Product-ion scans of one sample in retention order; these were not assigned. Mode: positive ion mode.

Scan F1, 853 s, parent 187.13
• 187.1267 47%
• 88.0224 100%
• 83.0865 12%

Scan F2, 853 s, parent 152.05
• 152.0478 100%
• 118.0141 2%
• 105.1057 2%
• 94.0970 3%
• 59.0740 36%
• 58.0662 26%

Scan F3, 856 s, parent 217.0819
• 217.0823 15%
• 190.0905 5%
• 189.0875 95%
• 171.0771 11%
• 155.0709 6%
• 145.0978 7%
• 143.0819 30%
• 102.0557 100%
• 70.0661 5%
• 58.0662 16%
• 56.0505 9%

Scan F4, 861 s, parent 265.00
• 265.0036 69%
• 256.0031 8%
• 241.9883 100%
• 223.9772 35%
• 201.0527 22%
• 132.9264 6%
• 82.9899 5%

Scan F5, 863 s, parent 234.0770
• 234.0779 63%
• 144.9934 100%
• 112.0739 37%

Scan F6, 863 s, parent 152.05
• 152.0476 100%
• 144.1754 3%
• 59.0740 30%
• 58.0662 24%

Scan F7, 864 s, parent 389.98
• 389.9832 31%
• 377.8827 6%
• 360.8501 6%
• 285.8373 6%
• 207.0914 6%
• 167.0346 24%
• 149.0238 100%
• 109.9151 5%
• 84.9129 6%
• 71.0865 33%

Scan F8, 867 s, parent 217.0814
• 217.0827 21%
• 189.0873 84%
• 173.0809 11%
• 171.0779 7%
• 155.0705 8%
• 143.0821 25%
• 130.0329 7%
• 111.0448 23%
• 102.0556 100%
• 90.0556 5%
• 70.0657 7%
• 58.0660 10%

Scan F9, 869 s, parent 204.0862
• 204.0872 100%
• 160.0608 9%
• 159.0850 4%
• 158.0816 66%
• 149.0238 13%
• 132.0659 8%
• 130.0502 4%
• 114.0555 46%
• 103.0397 14%
• 102.0555 11%
• 72.0817 8%
• 70.0661 24%
• 58.0661 3%
• 57.0709 3%
• 56.0506 4%

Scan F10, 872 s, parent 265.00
• 256.0031 15%
• 241.9878 100%
• 223.9770 39%
• 130.0510 7%
• 54.0631 6%

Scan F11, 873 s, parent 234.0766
• 234.0772 55%
• 144.9934 100%
• 112.0738 25%

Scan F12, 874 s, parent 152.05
• 152.0479 100%
• 89.0607 4%
• 59.0740 35%
• 58.0662 24%

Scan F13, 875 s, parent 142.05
• 142.0503 75%
• 119.0193 6%
• 114.0556 100%
• 84.0452 15%
• 83.0865 5%
• 68.0506 9%
• 60.0454 18%

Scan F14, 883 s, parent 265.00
• 256.0041 6%
• 241.9878 100%
• 223.9775 32%
• 117.0952 5%
• 116.0714 5%

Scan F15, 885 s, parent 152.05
• 152.0477 100%
• 106.9935 3%
• 68.9537 2%
• 59.0740 31%
• 58.0662 27%

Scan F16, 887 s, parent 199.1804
• 199.1811 24%
• 111.1173 9%
• 100.0764 25%
• 74.0974 100%
• 69.0708 16%

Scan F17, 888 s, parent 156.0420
• 156.0425 100%
• 130.0632 14%
• 74.0974 22%
• 69.0874 2%
• 52.9022 2%
• 52.8997 2%

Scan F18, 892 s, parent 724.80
• 332.8957 18%
• 234.9178 65%
• 136.9406 100%

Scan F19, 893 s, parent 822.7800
• 332.8948 21%
• 234.9178 70%
• 136.9405 100%

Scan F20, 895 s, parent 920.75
• 528.8470 4%
• 332.8947 41%
• 234.9178 97%
• 136.9406 100%

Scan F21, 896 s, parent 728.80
• 374.1666 6%
• 371.4255 6%
• 334.8923 11%
• 281.9612 6%
• 249.8656 6%
• 236.9159 46%
• 234.9176 43%
• 138.9386 75%
• 136.9408 100%
• 87.1150 5%
• 85.9099 6%
• 65.0288 5%

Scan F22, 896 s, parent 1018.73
• 626.8228 7%
• 528.8489 7%
• 430.8714 6%
• 332.8949 57%
• 234.9178 100%
• 136.9406 61%

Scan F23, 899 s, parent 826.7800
• 625.9131 6%
• 334.8930 28%
• 332.8940 8%
• 238.9136 8%
• 236.9158 67%
• 234.9177 62%
• 162.1133 5%
• 138.9384 63%
• 136.9406 100%
• 112.0941 6%
• 78.9364 5%
• 78.9058 5%

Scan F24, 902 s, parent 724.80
• 332.8947 16%
• 234.9178 60%
• 136.9406 100%

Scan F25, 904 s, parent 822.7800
• 528.8459 5%
• 332.8948 29%
• 234.9177 77%
• 136.9406 100%

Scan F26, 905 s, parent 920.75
• 626.8218 6%
• 528.8463 8%
• 332.8948 34%
• 234.9177 100%
• 136.9406 95%

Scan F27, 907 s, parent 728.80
• 381.1088 6%
• 334.8926 24%
• 273.1010 6%
• 236.9157 66%
• 235.9232 7%
• 234.9173 49%
• 186.1169 6%
• 138.9385 89%
• 136.9405 100%
• 64.9915 5%

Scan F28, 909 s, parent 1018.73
• 626.8301 8%
• 528.8473 6%
• 430.8719 7%
• 332.8948 53%
• 234.9177 100%
• 136.9406 59%

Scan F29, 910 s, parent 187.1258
• 187.1272 34%
• 88.0224 100%
• 83.0864 16%

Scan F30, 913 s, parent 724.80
• 528.8513 5%
• 332.8950 21%
• 234.9178 61%
• 136.9406 100%

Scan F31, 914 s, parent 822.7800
• 528.8466 7%
• 332.8952 25%
• 234.9176 77%
• 136.9405 100%

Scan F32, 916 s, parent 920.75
• 626.8218 4%
• 528.8460 10%
• 332.8950 39%
• 234.9177 99%
• 136.9406 100%

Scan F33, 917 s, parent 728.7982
• 334.8915 11%
• 332.8971 7%
• 262.7756 7%
• 236.9160 48%
• 234.9190 39%
• 232.8840 6%
• 231.0993 6%
• 212.8771 6%
• 178.1845 5%
• 165.9948 6%
• 165.1836 5%
• 138.9385 54%
• 136.9405 100%
• 65.9459 6%
• 65.8956 5%
• 53.9179 5%

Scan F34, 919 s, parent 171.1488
• 171.1499 72%
• 89.0718 100%
• 83.0865 11%
• 72.0454 46%

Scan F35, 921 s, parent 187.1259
• 187.1267 43%
• 88.0224 100%
• 83.0864 17%

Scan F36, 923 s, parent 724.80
• 332.8951 16%
• 234.9178 60%
• 136.9406 100%

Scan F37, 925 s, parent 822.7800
• 332.8955 29%
• 234.9177 73%
• 136.9407 100%

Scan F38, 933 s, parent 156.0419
• 156.0426 100%
• 130.0632 14%
• 112.9234 3%
• 108.1044 3%
• 105.9786 3%
• 74.0974 23%

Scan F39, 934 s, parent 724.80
• 528.8445 4%
• 388.2176 4%
• 357.1883 4%
• 332.8953 18%
• 234.9178 61%
• 176.8761 5%
• 136.9407 100%

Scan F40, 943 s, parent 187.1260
• 187.1266 37%
• 88.0223 100%
• 83.0865 19%

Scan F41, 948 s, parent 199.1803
• 199.1811 26%
• 111.1175 9%
• 100.0765 23%
• 74.0973 100%
• 69.0708 16%

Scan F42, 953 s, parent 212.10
• 110.9041 47%
• 90.0922 50%
• 88.0767 100%
• 76.0944 40%
• 76.0888 45%
• 75.0254 45%

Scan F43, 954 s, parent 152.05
• 152.0477 100%
• 77.0421 4%
• 68.0753 4%
• 59.0740 39%
• 58.0661 25%

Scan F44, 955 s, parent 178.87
• 178.8736 100%
• 146.5576 6%
• 104.6514 6%
• 88.0224 45%
• 70.7202 5%
• 62.7675 5%
• 58.3401 4%
• 53.2141 4%

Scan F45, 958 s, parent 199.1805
• 199.1806 24%
• 111.1176 10%
• 100.0763 25%
• 74.0973 100%
• 69.0708 18%

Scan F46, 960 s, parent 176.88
• 149.0236 100%
• 98.9849 25%
• 90.8872 11%
• 88.0404 17%
• 88.0223 51%

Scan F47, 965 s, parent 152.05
• 152.0476 100%
• 62.0504 2%
• 59.0740 35%
• 58.0663 23%

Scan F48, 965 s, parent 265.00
• 265.0036 70%
• 256.0038 15%
• 241.9880 100%
• 223.9767 35%
• 90.9981 5%

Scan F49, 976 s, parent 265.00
• 256.0033 28%
• 241.9883 100%
• 223.9773 30%
• 184.8780 5%
• 62.9388 4%

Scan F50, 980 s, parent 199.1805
• 199.1811 32%
• 175.9857 9%
• 111.1178 10%
• 100.0764 35%
• 74.0974 100%
• 69.0707 12%

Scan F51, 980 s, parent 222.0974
• 222.0978 100%
• 186.0771 10%
• 176.0926 88%
• 158.0819 10%
• 121.1489 6%
• 120.0663 7%
• 103.0399 12%

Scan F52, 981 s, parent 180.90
• 180.9037 7%
• 134.9966 51%
• 116.9865 100%
• 110.9629 6%
• 98.9760 82%
• 75.9541 5%
• 63.0288 5%
• 60.9900 6%

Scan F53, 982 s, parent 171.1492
• 171.1497 93%
• 89.0718 100%
• 83.0864 10%
• 72.0454 46%

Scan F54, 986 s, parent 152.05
• 152.0477 100%
• 146.1592 3%
• 124.0398 3%
• 86.8801 3%
• 59.0740 40%
• 58.0661 34%

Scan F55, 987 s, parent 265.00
• 256.0039 33%
• 241.9879 100%
• 227.1782 6%
• 223.9774 36%
• 198.1437 7%
• 110.0070 5%
• 109.9446 6%

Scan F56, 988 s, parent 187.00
• 104.9930 100%
• 88.0224 94%
• 83.0864 13%

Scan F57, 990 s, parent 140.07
• 140.0686 100%
• 134.9971 47%
• 116.9865 75%
• 98.9761 73%
• 74.0974 79%
• 71.9528 5%
• 56.9659 6%

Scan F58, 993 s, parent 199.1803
• 199.1818 27%
• 111.1174 16%
• 100.0764 31%
• 74.0974 100%
• 69.0708 12%

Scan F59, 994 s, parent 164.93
• 164.9304 100%
• 160.0468 4%
• 142.0355 17%
• 119.0201 4%
• 105.0604 3%
• 62.9827 44%
• 59.9828 3%

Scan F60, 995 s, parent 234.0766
• 234.0774 64%
• 193.0703 6%
• 144.9933 100%
• 128.9538 81%
• 112.0740 29%

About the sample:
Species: Solirubrobacter_sp
Instrument: Q Exactive
Preparation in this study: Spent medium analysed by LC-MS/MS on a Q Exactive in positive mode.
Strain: URHD0082
Treatment: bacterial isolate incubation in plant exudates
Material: spent medium
Method: Q Exactive, positive mode, LC-MS/MS
Project: Avena isolates exudates uptake
Keywords: Avena, isolates, exudates, uptake
Accession: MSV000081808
